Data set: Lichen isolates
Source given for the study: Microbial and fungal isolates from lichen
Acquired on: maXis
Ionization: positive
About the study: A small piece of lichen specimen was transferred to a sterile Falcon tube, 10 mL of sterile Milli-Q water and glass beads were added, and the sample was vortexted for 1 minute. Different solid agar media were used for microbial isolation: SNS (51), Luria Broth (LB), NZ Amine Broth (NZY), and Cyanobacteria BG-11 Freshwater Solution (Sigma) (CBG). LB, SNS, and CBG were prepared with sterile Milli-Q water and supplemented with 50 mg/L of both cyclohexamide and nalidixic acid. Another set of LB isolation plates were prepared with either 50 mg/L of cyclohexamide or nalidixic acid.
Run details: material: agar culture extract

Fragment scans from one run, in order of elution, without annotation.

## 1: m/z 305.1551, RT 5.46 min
305.155 100
238.919 4
254.717 4
235.110 4
263.906 4
273.830 4
270.160 4
138.968 4
221.074 4
143.982 4
272.988 4
203.001 4
259.248 4
152.079 3
272.695 3
150.969 3
174.046 3
285.115 3

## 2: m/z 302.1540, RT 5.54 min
283.175 100
174.101 66
284.182 59
211.091 57
133.085 56
212.024 56
241.099 56
282.126 53
195.119 52
284.109 50
225.930 49
270.848 48
231.874 47
177.111 45
62.926 42
286.118 42
302.158 35
263.908 32

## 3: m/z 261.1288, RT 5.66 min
261.130 100
206.896 11
237.119 10
138.841 9
54.053 8
189.971 8
197.976 8
190.026 7
195.002 7
226.091 7
111.077 7
241.030 7

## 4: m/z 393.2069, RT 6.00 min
393.209 100
163.821 10
331.900 9
321.153 7
184.051 7
235.042 7
282.119 6
291.092 6
295.369 6
384.200 6
218.927 6
347.861 6
362.879 6
160.950 6
198.088 6
363.145 6
247.041 6
258.886 6

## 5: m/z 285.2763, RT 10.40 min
268.265 100
179.055 52
106.085 50
251.210 49
256.879 47
283.171 47
161.097 45
267.973 45
228.014 44
230.917 44
269.272 44
239.011 43
170.151 40
270.125 40
71.948 39
133.085 39
281.936 39
213.921 36

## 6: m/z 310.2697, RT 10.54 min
310.270 100
295.349 8
259.203 7
250.173 6
98.982 5
125.090 5
300.965 5
281.191 5
100.138 5
199.776 5
252.186 4
234.013 4
255.159 4
75.908 4
166.160 4
249.145 4
231.011 4
267.980 4

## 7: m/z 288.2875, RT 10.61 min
288.289 100
286.151 10
255.134 6
170.907 5
240.923 5
208.911 5
249.987 5
158.919 4
144.989 4
156.109 4
186.115 4
229.944 4
109.920 4
121.998 4
269.255 4
269.951 4
286.125 4
173.878 4

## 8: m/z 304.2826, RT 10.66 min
304.285 100
256.264 16
286.269 2
100.012 2
124.086 2
178.880 1
280.864 1
73.076 1
266.925 1
302.263 1
302.313 1
89.863 1
78.871 1
256.324 1
152.996 1
155.907 1
302.743 1
65.942 1

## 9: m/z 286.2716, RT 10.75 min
286.271 100
268.263 92
269.265 21
118.084 11
108.093 8
278.843 7
122.910 7
181.836 6
218.245 6
243.122 6
246.307 6
268.302 6
256.908 6
277.078 6
100.076 6
231.886 6
270.270 6
148.973 5

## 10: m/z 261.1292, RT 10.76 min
261.128 100
207.028 14
171.123 9
51.067 8
165.052 8
259.273 8
202.897 8
244.131 7
169.116 7
223.058 7
218.934 6

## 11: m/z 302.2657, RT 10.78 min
302.267 100
116.070 11
300.261 9
102.052 8
284.255 7
237.914 6
240.271 6
124.119 6
256.133 6
123.117 6
214.186 6
98.986 6
203.149 5
243.230 5
156.846 5
236.991 5
237.871 5
132.157 5

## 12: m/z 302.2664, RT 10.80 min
302.267 100
116.071 17
129.098 5
280.868 5
123.124 5
263.224 4
78.017 4
98.984 4
148.854 4
188.873 4
283.118 4
284.686 4
185.922 4
129.114 4
271.917 4
114.893 3
102.049 3
262.856 3
